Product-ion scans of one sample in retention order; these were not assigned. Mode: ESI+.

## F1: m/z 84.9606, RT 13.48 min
major, 25-100%: m/z 84.9613

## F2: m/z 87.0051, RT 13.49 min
major, 25-100%: m/z 87.0055
minor, 0-25%: m/z 77.0030,77.9951,79.0006,84.0158

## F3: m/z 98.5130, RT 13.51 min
major, 25-100%: m/z 87.0054,96.0104
minor, 0-25%: m/z 77.9997,82.9982,86.0068,88.0054,95.0111,97.0105

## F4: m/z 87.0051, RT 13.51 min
major, 25-100%: m/z 77.0005,84.0141,87.0053
minor, 0-25%: m/z 75.0122,77.9985,84.9619,85.0066

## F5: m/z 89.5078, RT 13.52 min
major, 25-100%: m/z 87.0051
minor, 0-25%: m/z 77.9999,82.9976,86.0079,88.0051

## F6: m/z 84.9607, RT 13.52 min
major, 25-100%: m/z 84.9603
minor, 0-25%: m/z 83.0162

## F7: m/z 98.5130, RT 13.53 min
major, 25-100%: m/z 87.0048,96.0101
minor, 0-25%: m/z 78.0002,78.9994,82.9982,88.0041,89.9617,95.0132,97.0109

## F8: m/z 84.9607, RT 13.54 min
major, 25-100%: m/z 84.9603
minor, 0-25%: m/z 79.5025,80.0980

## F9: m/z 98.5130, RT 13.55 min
major, 25-100%: m/z 87.0052,96.0103
minor, 0-25%: m/z 78.0000,88.0051,90.9480,97.0108

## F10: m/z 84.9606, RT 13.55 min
major, 25-100%: m/z 84.9604
minor, 0-25%: m/z 77.9984,78.9990

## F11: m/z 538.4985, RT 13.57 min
major, 25-100%: m/z 498.4944,498.9961,507.4935
minor, 0-25%: m/z 250.9400,315.8477,336.7845,422.8310,442.4980,443.7445,458.3219,484.3939,485.8838,507.9832,510.0024

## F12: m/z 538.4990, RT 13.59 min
major, 25-100%: m/z 498.4918,507.4977
minor, 0-25%: m/z 156.8896,186.9902,190.8739,295.8009,336.2829,378.8075,395.4878,395.9836,442.4866,451.5024,498.9952,507.9941

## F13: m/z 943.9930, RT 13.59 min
major, 25-100%: m/z 943.9865
minor, 0-25%: m/z 130.0708,136.0826,156.8902,266.9102,276.9306,333.8074,333.9105,395.8509,493.1517,675.6240,706.9208,811.1757,867.0582

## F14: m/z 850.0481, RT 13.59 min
major, 25-100%: m/z 807.9976,809.0043
minor, 0-25%: m/z 184.0749,227.9220,236.9623,246.9236,299.9275,319.9335,451.9568,564.6439,628.6505,701.9065,765.6335,810.0006

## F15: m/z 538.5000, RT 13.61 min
major, 25-100%: m/z 498.4937,507.4933
minor, 0-25%: m/z 236.9621,245.9296,256.8141,299.7293,303.9616,357.7075,395.4826,452.0148,497.3214,507.9742,508.5031,516.4954

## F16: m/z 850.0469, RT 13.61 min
major, 25-100%: m/z 808.0038,809.0080
minor, 0-25%: m/z 164.9561,227.9280,299.9261,355.1641,431.9439,535.7066,543.9672,673.4938,675.9780,680.7773,695.9742,748.3414

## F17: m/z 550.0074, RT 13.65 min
major, 25-100%: m/z 115.9607,526.9919,527.4933
minor, 0-25%: m/z 113.9642,133.9708,175.9891,247.9338,471.4883,525.9984,527.9935,528.9971,537.0006,538.4928,538.9993

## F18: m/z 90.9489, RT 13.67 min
major, 25-100%: m/z 77.9992,87.0053,88.0063,88.0238
minor, 0-25%: m/z 74.9738,76.9337,77.0137,79.0005,79.0178,79.9962,86.0183,89.0026

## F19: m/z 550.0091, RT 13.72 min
major, 25-100%: m/z 115.9610,133.9701,526.9924,527.4850
minor, 0-25%: m/z 117.9642,167.0216,229.9265,470.9833,519.5094,526.0239,526.5296,529.0011,536.9941,537.4903

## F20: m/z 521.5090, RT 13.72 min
major, 25-100%: m/z 319.8533,391.2133,498.4872,499.0017,507.4918,508.5113
minor, 0-25%: m/z 228.7746,256.8341,328.2463,384.3657,430.9290,441.1151,475.9328,478.2105

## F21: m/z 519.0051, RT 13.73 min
major, 25-100%: m/z 498.4907,498.9980,507.4986
minor, 0-25%: m/z 231.8223,241.0144,257.8140,292.8314,342.8240,347.8235,361.8268,442.9866,449.7500,451.8650,501.1356

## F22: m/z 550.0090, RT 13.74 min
major, 25-100%: m/z 115.9608,526.9920,527.4989
minor, 0-25%: m/z 95.0118,133.9692,175.9896,259.9413,441.4542,470.9832,496.9072,526.0046,526.5046,527.9860,536.9924

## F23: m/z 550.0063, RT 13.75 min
major, 25-100%: m/z 115.9602,526.9922
minor, 0-25%: m/z 117.9581,119.9571,133.9692,228.9089,247.9350,365.9215,519.0058,525.9984,527.4952,528.0051,528.9902,536.9963

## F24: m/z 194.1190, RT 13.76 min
major, 25-100%: m/z 107.9613,124.9550,128.9890,135.0430,151.9399,194.1187
minor, 0-25%: m/z 84.9549,97.9936,125.9671,131.9758,132.9710,170.9171,171.1528,191.1316

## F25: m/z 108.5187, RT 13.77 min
major, 25-100%: m/z 87.0052,96.0102
minor, 0-25%: m/z 77.0016,77.9993,82.9988,86.0070,90.9474,93.0202,95.0144,97.0144,98.0166,99.9510,105.0154

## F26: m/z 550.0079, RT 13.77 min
major, 25-100%: m/z 115.9627,526.9949,527.4994
minor, 0-25%: m/z 117.9630,133.9729,185.9487,229.9261,470.9799,525.9903,526.5009,527.9971,529.0165,537.0004,537.9883

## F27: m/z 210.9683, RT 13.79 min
major, 25-100%: m/z 84.9608,125.9878,137.9650,150.9392,168.9492,210.9648
minor, 0-25%: m/z 103.0401,108.9966,144.0038,163.0269,166.9526,169.0891,182.0596,200.0860

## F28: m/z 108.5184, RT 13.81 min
major, 25-100%: m/z 77.9997,87.0055,96.0104
minor, 0-25%: m/z 85.0026,85.0099,86.0068,90.9503,93.0208,95.0123,98.0146,99.0018,101.0192,104.0401,105.0146

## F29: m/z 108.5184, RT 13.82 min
major, 25-100%: m/z 87.0047,96.0101
minor, 0-25%: m/z 77.9999,86.0070,95.0121,97.0100,99.9484,105.0132

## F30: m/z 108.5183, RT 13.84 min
major, 25-100%: m/z 87.0052,96.0110
minor, 0-25%: m/z 77.0026,78.0000,82.9980,86.0064,90.9506,93.0214,95.0118,97.0130,97.0291,99.9504,105.0163,106.0281

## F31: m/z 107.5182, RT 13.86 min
major, 25-100%: m/z 86.0083,95.0128
minor, 0-25%: m/z 78.0008,81.9983,84.0154,87.0090,89.0319,89.9423,90.9013,93.0205,96.0112,103.9948,105.0245

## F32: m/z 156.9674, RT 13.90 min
major, 25-100%: m/z 117.9356,126.9554,128.9524,131.9759,135.9460,144.9668,146.9621,153.9588
minor, 0-25%: m/z 90.9490,113.9639,124.0359,125.0015,133.9464,142.9610

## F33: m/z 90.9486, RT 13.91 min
major, 25-100%: m/z 78.9994,87.0045
minor, 0-25%: m/z 77.0121,77.9998,88.0020,88.0274

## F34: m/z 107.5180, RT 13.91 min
major, 25-100%: m/z 86.0075,93.0215,95.0121
minor, 0-25%: m/z 77.9995,84.0172,87.0046,88.9781,94.0243,95.0420,96.0095,96.9994,97.9543,104.0205,105.0138

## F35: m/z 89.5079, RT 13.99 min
major, 25-100%: m/z 87.0049
minor, 0-25%: m/z 78.0001,82.9980,86.0073,88.0056

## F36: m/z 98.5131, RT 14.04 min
major, 25-100%: m/z 87.0047,96.0104
minor, 0-25%: m/z 77.9996,82.9980,86.0084,88.0065,88.0237,97.0125

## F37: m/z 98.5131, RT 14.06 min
major, 25-100%: m/z 87.0053,96.0101
minor, 0-25%: m/z 77.9999,79.0178,82.9970,88.0066,88.0244,89.0091,95.0136,97.0101

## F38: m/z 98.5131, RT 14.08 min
major, 25-100%: m/z 87.0058,96.0107
minor, 0-25%: m/z 77.9987,80.9775,81.9392,86.0061,90.9489,97.0098

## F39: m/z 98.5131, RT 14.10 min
major, 25-100%: m/z 78.0004,87.0050,96.0105
minor, 0-25%: m/z 79.0190,82.9986,85.9794,88.0073,88.0231,97.0019

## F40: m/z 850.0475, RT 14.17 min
major, 25-100%: m/z 808.0007
minor, 0-25%: m/z 150.9357,227.2901,243.9415,245.9360,248.9144,299.9274,431.9503,543.9603,587.8264,672.8287,675.9802,809.0050,850.0384

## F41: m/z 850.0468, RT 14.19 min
major, 25-100%: m/z 808.0027
minor, 0-25%: m/z 225.9315,227.9307,236.9617,254.9710,265.9621,359.9488,391.9403,563.9812,675.9814,693.9940,809.0059,810.0147,850.0490

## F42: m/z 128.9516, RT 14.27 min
major, 25-100%: m/z 128.9505
minor, 0-25%: m/z 82.9458,83.0875,88.9491,100.9970,105.0330,110.1048,110.9776,116.0096,116.9424,118.0174,126.9665

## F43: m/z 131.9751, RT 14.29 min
major, 25-100%: m/z 84.9614,86.0985,90.9006,113.9629,131.9768
minor, 0-25%: m/z 84.0157,87.0436,87.0977,88.0129,90.9495,97.0173,120.0230,121.9675,122.0205

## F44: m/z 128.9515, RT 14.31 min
major, 25-100%: m/z 128.9514
minor, 0-25%: m/z 86.9634,87.0046,88.9551,107.9493,111.0783,112.9039,112.9548,119.0000

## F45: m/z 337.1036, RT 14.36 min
major, 25-100%: m/z 337.1084
minor, 0-25%: m/z 84.9587,128.9895,160.9883,173.9442,181.0864,197.0532,218.9422,253.0329,264.9661,276.9625,319.2600,326.9178,335.1770

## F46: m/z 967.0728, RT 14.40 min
major, 25-100%: m/z 922.0087
minor, 0-25%: m/z 185.9493,215.1884,227.9202,249.9337,290.8086,321.9296,677.9747,697.7951,719.3929,769.9965,923.0159,923.9860,924.0527

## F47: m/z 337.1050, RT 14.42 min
major, 25-100%: m/z 337.1053
minor, 0-25%: m/z 84.9606,149.0204,165.0354,183.9673,207.0036,209.9048,224.0435,238.9363,261.1373,263.9605,297.8194,319.8671,331.2187

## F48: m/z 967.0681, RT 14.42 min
major, 25-100%: m/z 922.0138
minor, 0-25%: m/z 227.9300,277.9468,307.9732,342.9436,464.4378,565.9636,666.8272,677.9717,713.6250,716.5414,758.8580,923.0139,924.0406

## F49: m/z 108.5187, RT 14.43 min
major, 25-100%: m/z 77.9995,87.0049,96.0102
minor, 0-25%: m/z 82.9476,82.9992,86.0079,86.9199,87.0956,89.9396,95.0130,98.0130

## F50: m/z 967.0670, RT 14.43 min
major, 25-100%: m/z 922.0029,923.0059
minor, 0-25%: m/z 228.9077,245.9367,324.9366,342.9126,453.9548,523.7194,553.0272,605.7618,678.9401,717.7487,776.5916,798.1425

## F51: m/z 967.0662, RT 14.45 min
major, 25-100%: m/z 922.0085,923.0057
minor, 0-25%: m/z 187.1565,345.9744,438.6775,451.9407,454.9468,515.3645,670.9500,756.9107,761.2049,789.9849,923.0672,923.1163

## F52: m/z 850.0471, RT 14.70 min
major, 25-100%: m/z 808.0008
minor, 0-25%: m/z 175.9870,209.9458,227.9242,299.9190,319.9365,431.9391,543.9783,583.9705,621.8605,675.9747,808.9995,809.9938,850.0408

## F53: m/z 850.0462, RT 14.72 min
major, 25-100%: m/z 807.9965
minor, 0-25%: m/z 175.9900,182.9706,215.9689,228.9086,245.9348,299.9318,339.9409,451.9629,486.2057,655.9606,675.9684,809.0023,850.0457

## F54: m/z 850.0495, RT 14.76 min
major, 25-100%: m/z 808.0018
minor, 0-25%: m/z 83.0234,173.9911,175.9877,228.9115,236.9591,245.9321,299.9291,471.9511,543.9610,563.9623,675.9792,809.0005,850.0524

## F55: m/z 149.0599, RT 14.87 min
major, 25-100%: m/z 84.9597,130.9672,132.0052,149.0604
minor, 0-25%: m/z 88.9524,89.9051,102.9751,104.0089,116.9698,121.9676,122.0255,124.0186,125.9625,146.9657

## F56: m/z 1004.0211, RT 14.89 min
major, 25-100%: m/z 943.9869
minor, 0-25%: m/z 115.0349,473.3698,493.8218,621.7652,679.0004,709.6891,724.6497,789.9915,835.6324,837.6439,944.0638,945.0142,945.9969

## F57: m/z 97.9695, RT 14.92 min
major, 25-100%: m/z 80.9401,84.9639,86.0051,87.0063,95.0149,95.0293

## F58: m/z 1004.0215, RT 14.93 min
major, 25-100%: m/z 943.9859
minor, 0-25%: m/z 94.0690,183.0990,236.9630,297.7851,329.8646,411.4086,504.2809,715.9045,738.6719,845.3187,917.5457,941.3969,944.9952

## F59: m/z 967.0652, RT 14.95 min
major, 25-100%: m/z 922.0093
minor, 0-25%: m/z 229.9217,247.9343,382.3491,447.8908,494.8164,565.9727,656.6152,677.9480,678.0013,788.6923,815.2886,923.0114,924.0207

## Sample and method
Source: Mus musculus
Mass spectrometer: maXis 4G
Preparation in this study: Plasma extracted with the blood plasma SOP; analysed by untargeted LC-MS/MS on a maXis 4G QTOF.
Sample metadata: group: germ-free mouse
Dataset: Nobel twin study blood plasma
Repository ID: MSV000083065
